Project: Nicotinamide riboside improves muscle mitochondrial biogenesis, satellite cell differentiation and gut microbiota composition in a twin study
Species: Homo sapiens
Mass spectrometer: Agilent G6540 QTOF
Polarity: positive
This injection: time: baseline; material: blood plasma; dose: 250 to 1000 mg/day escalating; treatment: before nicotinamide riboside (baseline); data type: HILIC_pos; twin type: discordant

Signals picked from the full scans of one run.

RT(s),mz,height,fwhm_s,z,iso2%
413,205.083,7.5e2,6,-,-
413,708.508,5.6e2,26,-,-
413,146.079,4.4e2,6,-,-
413,469.392,4.4e2,27,-,-
413,181.170,4.1e2,12,-,-
413,357.252,3.8e2,4,-,-
414,226.185,5.0e2,6,-,-
414,312.326,4.9e2,23,-,-
414,213.196,4.0e2,11,-,-
414,336.322,5.8e2,4,-,-
414,272.231,4.4e2,11,-,-
416,398.372,4.2e2,4,-,-
416,134.045,9.8e2,2,-,-
416,229.199,5.2e2,5,-,-
417,195.185,5.1e2,12,-,-
417,428.383,4.7e2,6,-,-
418,658.508,5.1e2,24,-,-
418,217.999,4.4e2,6,-,-
419,200.041,1.4e3,6,-,-
419,502.086,8.6e2,4,-,-
419,387.048,6.6e2,3,-,-
419,524.066,6.4e2,4,-,-
419,259.024,6.1e2,4,-,-
419,373.067,8.8e2,2,-,-
419,208.169,3.7e2,13,-,-
420,365.065,8.0e2,4,-,-
420,239.151,5.8e2,4,-,-
420,208.131,4.5e2,4,-,-
420,679.513,4.0e2,10,-,-
420,112.086,4.0e2,4,-,-
420,375.067,3.8e2,4,-,-
420,237.232,8.0e2,6,-,-
421,123.054,4.1e2,4,-,-
421,196.146,3.9e2,6,-,-
422,111.055,8.9e2,7,-,-
422,340.353,4.7e2,3,-,-
422,384.401,4.1e2,24,-,-
422,565.565,5.0e2,40,-,-
423,168.123,6.2e2,6,-,-
423,112.039,4.6e2,10,-,-
424,126.103,4.8e2,3,-,-
424,162.112,3.9e2,4,-,-
425,439.383,7.0e2,18,-,-
427,385.346,3.8e2,4,-,-
427,538.536,3.8e2,21,-,-
427,378.324,3.7e2,11,-,-
427,436.341,1.2e3,56,-,-
428,364.342,8.9e2,6,-,-
428,116.071,6.9e2,5,-,-
428,130.096,5.3e2,4,-,-
429,197.101,1.9e3,4,-,-
429,168.123,5.7e2,23,-,-
429,184.144,4.5e2,11,-,-
429,409.369,4.0e2,6,-,-
430,199.130,7.9e2,12,-,-
430,145.075,6.3e2,7,-,-
430,210.158,4.8e2,7,-,-
430,64.016,1.3e3,35,-,-
430,203.064,7.2e2,4,-,-
430,123.055,5.5e2,9,-,-
430,186.981,5.1e2,14,-,-
430,111.055,3.9e2,4,-,-
431,184.986,1.2e3,11,-,-
431,112.039,5.0e2,4,-,-
432,385.351,4.1e2,6,-,-
433,158.964,5.0e2,16,-,-
433,239.083,5.0e2,6,-,-
433,384.399,4.0e2,4,-,-
433,664.456,7.5e2,28,1,-
433,439.379,6.2e2,12,-,-
433,453.399,3.8e2,15,-,-
433,242.220,3.7e2,7,-,-
434,243.289,5.4e2,15,-,-
434,425.369,3.7e2,11,-,-
434,382.379,1.1e3,34,-,-
434,322.287,6.7e2,17,-,-
434,174.956,4.9e2,11,-,-
434,165.111,3.8e2,7,-,-
435,227.172,6.2e2,5,-,-
435,195.184,6.0e2,6,-,-
435,229.199,4.5e2,8,-,-
435,709.518,3.7e2,4,-,-
436,350.327,1.1e3,14,-,-
436,244.192,7.7e2,22,-,-
436,308.295,7.5e2,14,-,-
436,312.361,5.3e2,10,-,-
436,226.183,4.5e2,7,-,-
436,513.416,4.3e2,6,-,-
436,104.071,1.6e3,9,-,-
436,364.341,6.1e2,12,-,-
436,103.050,4.2e2,7,-,-
436,393.289,3.7e2,4,-,-
436,368.997,3.7e2,5,-,-
437,176.122,5.7e2,4,-,-
437,493.122,4.6e2,3,-,-
438,84.080,1.4e3,2,-,-
438,129.102,1.1e3,3,-,-
438,380.334,9.2e2,5,1,-
438,169.095,7.1e2,2,-,-
438,272.233,4.4e2,8,-,-
439,184.144,5.1e2,4,-,-
439,156.113,4.2e2,9,-,-
439,336.316,5.2e2,5,-,-
439,351.330,3.8e2,10,-,-
440,239.148,6.2e2,9,-,-
440,181.169,5.5e2,4,-,-
440,111.055,5.2e2,4,-,-
440,413.265,4.5e2,15,-,-
440,527.438,4.5e2,4,-,-
441,276.195,7.4e2,13,-,-
441,182.985,2.0e3,14,-,-
441,115.087,1.5e3,3,-,-
441,225.131,5.9e2,29,-,-
441,70.065,4.7e2,4,-,-
441,316.321,4.6e2,27,-,-
441,157.134,4.5e2,7,-,-
441,112.039,4.5e2,5,-,-
442,251.184,3.9e2,7,-,-
442,141.959,1.4e3,14,-,-
442,439.382,5.9e2,13,-,-
443,172.955,8.0e2,15,-,-
443,469.391,4.1e2,18,-,-
443,209.947,3.8e2,4,-,-
444,210.157,4.7e2,7,-,-
444,227.177,6.7e2,12,-,-
444,203.064,6.5e2,16,-,-
445,556.442,7.0e2,42,-,-
445,527.434,5.9e2,28,-,-
445,665.462,3.8e2,4,-,-
446,123.055,3.8e2,4,-,-
447,208.133,5.9e2,13,-,-
447,90.935,5.3e2,22,-,-
448,276.119,9.0e2,2,-,-
448,537.535,7.9e2,26,-,-
449,584.472,5.0e2,18,-,-
449,145.075,5.6e2,9,-,-
449,195.148,3.9e2,5,-,-
450,279.158,6.0e2,4,-,-
450,112.039,4.4e2,6,-,-
450,425.368,4.0e2,4,-,-
450,229.199,5.1e2,12,-,-
450,131.929,4.1e2,4,-,-
451,212.143,5.0e2,27,-,-
452,168.121,6.8e2,7,-,-
452,195.184,5.5e2,7,-,-
452,140.961,5.2e2,6,-,-
452,143.118,6.9e2,13,-,-
453,181.988,6.1e2,6,-,-
453,355.011,1.3e3,3,-,-
453,357.008,9.6e2,3,-,-
453,237.233,5.9e2,33,-,-
453,282.280,5.2e2,7,-,-
454,565.566,5.1e2,20,-,-
454,312.323,4.2e2,3,-,-
455,237.230,5.9e2,5,-,-
455,225.134,4.0e2,5,-,-
455,110.009,1.9e3,7,-,-
455,308.294,6.7e2,16,-,-
456,512.416,8.6e2,20,-,-
456,112.007,5.1e2,5,-,-
456,240.019,4.2e2,3,-,-
456,628.498,3.8e2,7,-,-
456,152.037,1.5e3,3,-,-
456,350.016,9.0e2,4,-,-
456,153.033,8.3e2,5,-,-
456,141.008,3.9e2,10,-,-
457,197.991,6.1e2,4,-,-
457,364.339,6.1e2,36,-,-
457,265.015,4.4e2,6,-,-
457,147.056,4.2e2,4,-,-
457,111.010,4.0e2,4,-,-
458,428.336,4.9e2,11,-,-
458,213.196,3.8e2,5,-,-
458,316.322,4.9e2,24,-,-
459,227.171,5.6e2,6,-,-
459,103.050,4.3e2,27,-,-
460,153.138,4.1e2,6,-,-
460,439.382,5.0e2,12,-,-
460,156.075,4.7e2,6,-,-
460,600.474,4.1e2,6,-,-
461,371.000,6.6e2,4,-,-
461,229.197,4.3e2,20,-,-
462,199.129,6.2e2,9,-,-
462,184.985,5.5e2,15,-,-
462,279.160,4.8e2,9,-,-
463,172.957,5.7e2,13,-,-
463,311.312,4.2e2,9,-,-
463,350.326,1.0e3,35,-,-
463,469.392,4.5e2,13,-,-
463,340.349,3.8e2,4,-,-
464,167.013,6.8e2,21,-,-
464,571.459,5.9e2,15,-,-
464,658.509,5.5e2,12,-,-
464,333.299,4.6e2,15,-,-
466,239.080,7.0e2,10,-,-
466,708.507,6.8e2,25,-,-
466,347.015,5.5e2,21,-,-
466,282.278,3.8e2,4,-,-
466,226.178,7.3e2,13,-,-
466,165.112,4.8e2,9,-,-
467,266.223,5.6e2,9,-,-
467,137.070,4.7e2,11,-,-
467,346.009,3.8e2,9,-,-
467,149.023,9.2e2,5,-,-
467,557.443,4.5e2,6,-,-
467,312.326,3.8e2,14,-,-
468,162.125,6.2e2,6,-,-
468,384.402,4.7e2,10,-,-
468,272.234,4.3e2,9,-,-
469,428.341,5.5e2,7,-,-
469,225.130,5.5e2,10,-,-
469,600.468,6.0e2,12,-,-
469,358.365,4.4e2,8,-,-
471,203.064,5.8e2,11,-,-
471,380.336,6.8e2,21,-,-
471,239.081,5.0e2,5,-,-
471,124.039,3.8e2,12,-,-
472,181.171,4.6e2,10,-,-
472,584.474,4.0e2,4,-,-
473,394.165,9.4e2,23,-,-
473,237.232,6.5e2,26,-,-
473,279.159,4.7e2,15,-,-
473,425.364,4.3e2,4,-,-
474,199.132,6.2e2,15,-,-
475,241.032,2.0e3,4,-,-
475,225.130,8.2e2,8,-,-
475,483.408,5.9e2,36,-,-
475,139.050,6.3e2,8,-,-
475,214.253,4.5e2,5,-,-
475,527.434,4.4e2,17,-,-
476,371.867,5.4e2,4,-,-
476,565.567,5.4e2,23,-,-
476,284.914,5.0e2,6,-,-
476,195.185,4.9e2,32,-,-
476,257.226,4.2e2,3,-,-
476,377.324,3.7e2,17,-,-
477,382.882,1.8e3,3,-,-
477,387.839,8.1e2,5,-,-
477,137.983,6.8e2,2,-,-
477,226.178,6.0e2,5,-,-
477,262.888,5.3e2,9,-,-
477,236.947,4.8e2,7,-,-
477,156.077,4.5e2,19,-,-
477,211.087,4.4e2,9,-,-
477,263.088,2.1e3,4,-,-
477,366.911,1.3e3,2,-,-
477,105.954,1.3e3,40,-,-
477,382.379,1.2e3,31,-,-
477,308.915,1.1e3,5,-,-
477,276.196,8.9e2,13,-,-
477,675.676,8.0e2,5,1,-
477,244.191,7.8e2,13,-,-
477,450.890,6.5e2,2,-,-
477,486.858,4.5e2,2,-,-
477,202.998,4.5e2,2,-,-
478,142.939,1.3e3,10,-,-
478,425.367,3.8e2,4,-,-
478,157.170,5.3e2,19,-,-
478,59.060,4.7e2,9,-,-
478,540.440,4.7e2,4,-,-
479,234.949,8.4e2,10,-,-
479,358.366,5.2e2,13,-,-
480,227.173,7.8e2,4,-,-
480,168.124,7.4e2,8,-,-
480,145.076,5.0e2,16,-,-
481,336.322,7.1e2,20,-,-
481,312.363,6.3e2,10,-,-
482,571.461,4.4e2,2,-,-
483,439.382,6.3e2,7,-,-
483,325.204,4.7e2,6,-,-
484,452.397,7.0e2,6,-,-
484,346.011,3.9e2,4,-,-
485,227.176,6.4e2,10,-,-
485,165.111,6.1e2,6,-,-
485,364.307,4.0e2,6,-,-
485,393.291,3.7e2,11,-,-
485,139.122,9.5e2,7,-,-
485,199.128,5.7e2,6,-,-
485,112.039,5.6e2,12,-,-
485,395.357,5.1e2,11,-,-
486,227.155,6.3e2,6,-,-
486,239.151,4.3e2,7,-,-
487,218.977,1.2e3,4,-,-
487,384.402,7.7e2,6,-,-
487,325.199,5.3e2,9,-,-
487,311.313,4.9e2,6,-,-
488,307.909,7.7e2,4,-,-
488,516.818,7.5e2,5,-,-
488,427.889,6.5e2,5,-,-
488,413.265,5.8e2,9,-,-
488,145.985,5.7e2,5,-,-
488,391.861,4.8e2,5,-,-
488,412.863,4.7e2,4,-,-
488,552.792,4.7e2,4,-,-
489,344.875,1.3e3,4,-,-
489,448.833,1.1e3,4,-,-
489,385.902,9.0e2,4,-,-
489,386.863,7.1e2,10,-,-
489,474.834,6.1e2,2,-,-
489,578.789,4.9e2,3,-,-
489,168.121,4.4e2,9,-,-
489,318.876,1.7e3,4,-,-
489,84.959,1.4e3,9,-,-
489,282.905,1.2e3,10,-,-
489,359.902,1.1e3,7,-,-
489,245.915,6.6e2,9,-,-
489,322.285,5.1e2,8,-,-
489,480.799,4.5e2,7,-,-
490,323.932,1.3e3,10,-,-
490,198.160,6.5e2,6,-,-
490,377.324,4.9e2,13,-,-
491,64.016,1.3e3,6,-,-
491,168.016,5.6e2,7,-,-
491,350.890,4.2e2,6,-,-
491,538.536,4.1e2,9,-,-
491,312.326,4.0e2,6,-,-
491,157.134,3.9e2,12,-,-
493,143.117,5.3e2,7,-,-
493,340.351,4.0e2,24,-,-
493,218.982,9.4e2,21,-,-
493,203.062,4.0e2,13,-,-
495,211.002,5.6e2,9,-,-
495,171.149,3.8e2,18,-,-
496,483.405,4.8e2,24,-,-
496,527.430,3.9e2,5,-,-
496,152.947,7.4e2,12,-,-
496,226.179,5.6e2,16,-,-
496,124.039,5.3e2,16,-,-
496,316.321,5.3e2,4,-,-
496,279.160,5.1e2,23,-,-
496,571.460,3.9e2,12,-,-
496,325.200,3.9e2,7,-,-
497,218.979,9.4e2,10,-,-
497,226.158,7.9e2,7,-,-
497,565.563,4.4e2,12,-,-
497,419.314,3.8e2,13,-,-
497,380.338,6.4e2,7,-,-
497,658.510,4.3e2,25,-,-
498,193.974,8.5e2,5,-,-
498,664.457,6.3e2,9,-,-
498,350.324,6.0e2,7,-,-
498,393.288,4.2e2,15,-,-
498,199.138,4.1e2,4,-,-
498,322.288,4.0e2,5,-,-
499,235.000,1.5e3,20,-,-
499,452.394,8.1e2,27,-,-
499,123.055,4.3e2,15,-,-
499,90.935,6.1e2,13,-,-
499,136.931,5.5e2,13,-,-
499,227.171,3.8e2,4,-,-
500,512.415,8.6e2,35,-,-
500,237.234,5.0e2,9,-,-
500,229.197,4.5e2,7,-,-
500,213.196,4.1e2,4,-,-
502,413.268,6.6e2,3,-,-
502,380.332,5.2e2,5,-,-
502,340.349,3.8e2,12,-,-
502,225.130,6.5e2,19,-,-
502,210.163,5.9e2,5,-,-
503,336.322,7.6e2,23,-,-
503,364.343,6.5e2,27,-,-
503,211.003,5.0e2,8,-,-
504,199.132,8.5e2,9,-,-
504,112.039,5.4e2,9,-,-
504,137.071,5.2e2,6,-,-
504,600.467,5.1e2,15,-,-
504,261.962,5.0e2,6,-,-
504,378.980,8.6e2,4,-,-
504,385.346,3.9e2,5,-,-
505,428.337,4.5e2,13,-,-
505,145.076,8.4e2,2,-,-
505,282.903,7.2e2,9,-,-
506,212.143,6.1e2,9,-,-
506,103.050,5.4e2,15,-,-
507,193.142,8.5e2,34,-,-
507,226.158,6.0e2,5,-,-
507,322.288,5.0e2,6,-,-
508,310.310,1.1e3,43,-,-
508,244.191,9.7e2,7,-,-
508,380.338,5.7e2,17,-,-
508,239.082,5.2e2,13,-,-
508,242.223,4.8e2,6,-,-
509,584.472,4.2e2,21,-,-
509,195.186,4.1e2,10,-,-
510,162.126,5.1e2,5,-,-
510,325.199,5.2e2,9,-,-
511,227.175,6.4e2,22,-,-
511,123.084,8.0e2,26,-,-
511,266.222,6.0e2,13,-,-
511,203.064,4.5e2,19,-,-
511,311.313,4.4e2,12,-,-
511,354.341,3.7e2,6,-,-
512,237.233,6.3e2,4,-,-
512,165.111,4.6e2,12,-,-
512,340.353,4.0e2,5,-,-
513,218.980,8.8e2,7,-,-
513,565.568,5.1e2,15,-,-
513,428.380,4.5e2,4,-,-
513,150.113,3.9e2,4,-,-
513,177.957,8.6e2,5,-,-
